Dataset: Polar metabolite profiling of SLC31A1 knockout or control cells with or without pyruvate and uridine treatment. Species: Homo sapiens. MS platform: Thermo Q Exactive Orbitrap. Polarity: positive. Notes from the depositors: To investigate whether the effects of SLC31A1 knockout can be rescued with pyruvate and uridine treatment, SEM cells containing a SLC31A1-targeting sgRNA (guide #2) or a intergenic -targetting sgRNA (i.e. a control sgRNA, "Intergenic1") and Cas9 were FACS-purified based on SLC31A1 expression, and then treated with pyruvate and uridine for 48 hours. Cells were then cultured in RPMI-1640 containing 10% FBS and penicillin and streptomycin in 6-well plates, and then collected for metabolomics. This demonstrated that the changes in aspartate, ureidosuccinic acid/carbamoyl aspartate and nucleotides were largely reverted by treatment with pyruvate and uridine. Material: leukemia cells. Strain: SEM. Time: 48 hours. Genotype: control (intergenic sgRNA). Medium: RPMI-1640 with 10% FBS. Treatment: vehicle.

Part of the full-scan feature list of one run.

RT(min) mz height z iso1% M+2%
11.84 370.096 9.7e4 - - -
11.84 828.753 9.1e4 - - -
11.84 710.645 6.8e4 - - -
11.84 352.086 6.2e4 - - -
11.84 310.008 5.5e4 - - -
11.84 823.424 4.8e4 - - -
11.84 621.690 4.8e4 - - -
11.84 906.094 4.3e4 - - -
11.84 152.092 3.7e4 - - -
11.84 475.107 3.7e4 - - -
11.84 421.096 3.3e4 - - -
11.84 243.026 3.2e4 - - -
11.84 512.124 2.9e4 - - -
11.87 710.359 1.8e5 - - -
11.87 993.903 1.4e5 - - -
11.87 215.016 1.2e5 - - -
11.87 315.067 1.0e5 - - -
11.87 455.023 7.6e4 - - -
11.87 507.054 6.9e4 - - -
11.87 993.100 6.4e4 - - -
11.87 516.119 5.9e4 - - -
11.87 240.142 3.4e4 - - -
11.89 363.066 3.1e5 - - -
11.89 297.056 2.5e5 1 20 14
11.89 317.048 2.1e5 1 13 -
11.89 827.918 1.9e5 3 149 -
11.89 993.702 1.8e5 - - -
11.89 256.030 9.8e4 - - -
11.89 830.420 7.7e4 - - -
11.89 830.504 6.5e4 - - -
11.89 830.671 5.7e4 - - -
11.89 320.000 3.3e4 - - -
11.89 236.998 3.3e4 - - -
11.89 207.061 3.2e4 - - -
11.89 133.061 3.1e4 - - -
11.92 709.786 3.0e5 - - -
11.92 710.215 2.7e5 - - -
11.92 828.419 2.7e5 - - -
11.92 490.140 1.0e5 - - -
11.92 375.052 5.7e4 - - -
11.92 994.303 5.3e4 - - -
11.92 274.041 4.3e4 - - -
11.92 345.049 4.0e4 - - -
11.92 646.142 3.6e4 - - -
11.92 234.077 3.2e4 - - -
11.92 284.991 2.9e4 - - -
11.92 415.084 2.9e4 - - -
11.94 357.042 1.6e5 - - -
11.94 362.082 1.1e5 - - -
11.94 994.103 8.7e4 - - -
11.94 438.095 8.0e4 - - -
11.94 250.988 6.0e4 - - -
11.94 427.107 6.0e4 - - -
11.94 474.096 5.2e4 - - -
11.94 618.146 4.4e4 - - -
11.94 335.060 4.3e4 - - -
11.94 567.115 3.9e4 - - -
11.94 315.033 3.2e4 - - -
11.94 830.837 3.2e4 - - -
11.97 455.102 1.1e5 - - -
11.97 398.994 9.1e4 - - -
11.97 341.002 7.0e4 - - -
11.97 585.126 5.6e4 - - -
11.97 649.096 4.4e4 - - -
11.99 709.643 1.4e5 - - -
11.99 243.965 5.4e4 - - -
11.99 266.050 5.2e4 - - -
11.99 461.104 4.9e4 - - -
12.02 606.083 1.2e5 - - -
12.02 322.992 4.4e4 - - -
12.02 482.113 3.3e4 - - -
12.02 473.090 3.1e4 - - -
12.02 460.202 2.9e4 - - -
12.04 249.108 3.4e5 - - -
12.04 165.087 2.9e5 - - -
12.04 231.097 2.7e5 - - -
12.04 258.110 1.5e5 - - -
12.04 247.092 1.5e5 - - -
12.04 505.068 1.2e5 - - -
12.04 216.087 7.4e4 - - -
12.04 384.024 6.5e4 - - -
12.04 493.079 6.3e4 - - -
12.04 529.081 6.2e4 - - -
12.04 184.070 6.2e4 - - -
12.04 337.134 6.0e4 - - -
12.04 201.087 6.0e4 - - -
12.04 348.069 5.3e4 - - -
12.04 536.007 4.3e4 - - -
12.04 206.055 3.9e4 - - -
12.04 167.074 3.8e4 - - -
12.04 133.061 3.7e4 - - -
12.04 176.092 3.6e4 - - -
12.04 233.077 3.5e4 - - -
12.04 515.101 3.5e4 - - -
12.04 332.060 2.9e4 - - -
12.07 320.060 1.7e5 - - -
12.07 488.124 1.4e5 1 21 -
12.07 208.045 7.7e4 - - -
12.07 342.042 5.8e4 - - -
12.07 269.029 4.9e4 - - -
12.07 371.059 4.0e4 - - -
12.07 404.046 4.0e4 - - -
12.07 175.181 4.0e4 - - -
12.07 830.754 3.9e4 - - -
12.07 397.097 3.4e4 - - -
12.07 500.124 3.3e4 - - -
12.07 462.035 3.1e4 - - -
12.07 193.134 3.0e4 - - -
12.09 405.043 1.3e5 - - -
12.09 423.076 4.0e4 - - -
12.09 383.060 3.5e4 - - -
12.09 493.095 3.5e4 - - -
12.09 523.128 3.1e4 - - -
12.12 483.991 1.8e5 - - -
12.12 463.071 1.8e5 1 22 -
12.12 399.091 1.5e5 - - -
12.12 382.077 1.1e5 - - -
12.12 505.958 5.6e4 - - -
12.12 621.188 5.2e4 - - -
12.12 501.028 3.5e4 - - -
12.15 485.053 1.6e5 1 19 -
12.15 458.113 6.9e4 - - -
12.15 427.025 3.8e4 - - -
12.15 381.081 3.5e4 - - -
12.15 136.039 2.9e4 - - -
12.17 263.087 1.4e5 - - -
12.17 489.086 4.5e4 - - -
12.17 344.048 4.0e4 - - -
12.17 560.123 4.0e4 - - -
12.17 386.108 3.0e4 - - -
12.20 328.074 1.7e5 - - -
12.20 539.118 5.7e4 - - -
12.20 508.129 3.7e4 - - -
12.20 351.150 3.1e4 - - -
12.22 468.097 5.7e4 - - -
12.22 433.059 4.7e4 - - -
12.22 465.085 2.9e4 - - -
12.22 327.032 2.9e4 - - -
12.25 407.042 4.0e5 1 14 -
12.25 423.016 6.2e4 - - -
12.25 549.109 4.3e4 - - -
12.25 321.044 4.0e4 - - -
12.25 429.023 3.3e4 - - -
12.27 554.132 3.4e4 - - -
12.27 305.050 3.1e4 - - -
12.27 491.064 3.0e4 - - -
12.30 157.170 3.5e5 1 11 -
12.30 189.160 2.4e5 1 10 -
12.30 397.086 1.0e5 1 33 -
12.30 601.123 7.4e4 - - -
12.30 450.086 5.0e4 - - -
12.30 284.196 3.9e4 - - -
12.30 531.097 3.0e4 - - -
12.32 630.147 3.4e4 - - -
12.32 396.091 3.2e4 - - -
12.32 367.049 3.2e4 - - -
12.35 453.086 8.8e4 - - -
12.35 491.103 2.9e4 - - -
12.38 424.100 1.6e5 - - -
12.38 191.139 6.8e4 - - -
12.40 510.120 4.9e4 - - -
12.43 475.068 9.3e4 1 36 -
12.43 280.113 5.4e4 - - -
12.43 405.064 4.7e4 - - -
12.43 429.063 4.2e4 - - -
12.43 409.058 3.8e4 - - -
12.43 595.111 2.9e4 - - -
12.45 407.080 9.8e4 - - -
12.45 540.101 3.8e4 - - -
12.45 511.090 3.2e4 - - -
12.45 406.058 3.2e4 - - -
12.48 116.071 4.1e5 1 5 -
12.48 369.248 1.5e5 1 22 -
12.48 445.058 4.8e4 - - -
12.50 115.087 9.0e4 - - -
12.50 384.112 5.0e4 - - -
12.50 589.098 3.4e4 - - -
12.53 339.054 3.1e5 1 12 -
12.53 446.093 1.1e5 - - -
12.53 584.140 6.5e4 - - -
12.53 377.010 4.5e4 - - -
12.53 434.127 3.6e4 - - -
12.53 535.092 3.5e4 - - -
12.56 363.054 1.7e5 1 14 -
12.56 406.096 1.2e5 1 17 -
12.56 380.081 8.4e4 - - -
12.56 408.112 7.8e4 - - -
12.56 498.108 7.3e4 - - -
12.56 456.097 5.6e4 - - -
12.56 411.052 4.4e4 - - -
12.56 345.043 3.1e4 - - -
12.56 401.010 3.1e4 - - -
12.58 377.031 4.9e4 - - -
12.58 456.041 3.2e4 - - -
12.61 385.036 1.0e5 - - -
12.61 308.090 2.9e4 - - -
12.63 551.125 5.6e4 - - -
12.63 405.026 2.8e4 - - -
12.66 534.130 8.8e4 1 25 -
12.66 503.064 6.8e4 - - -
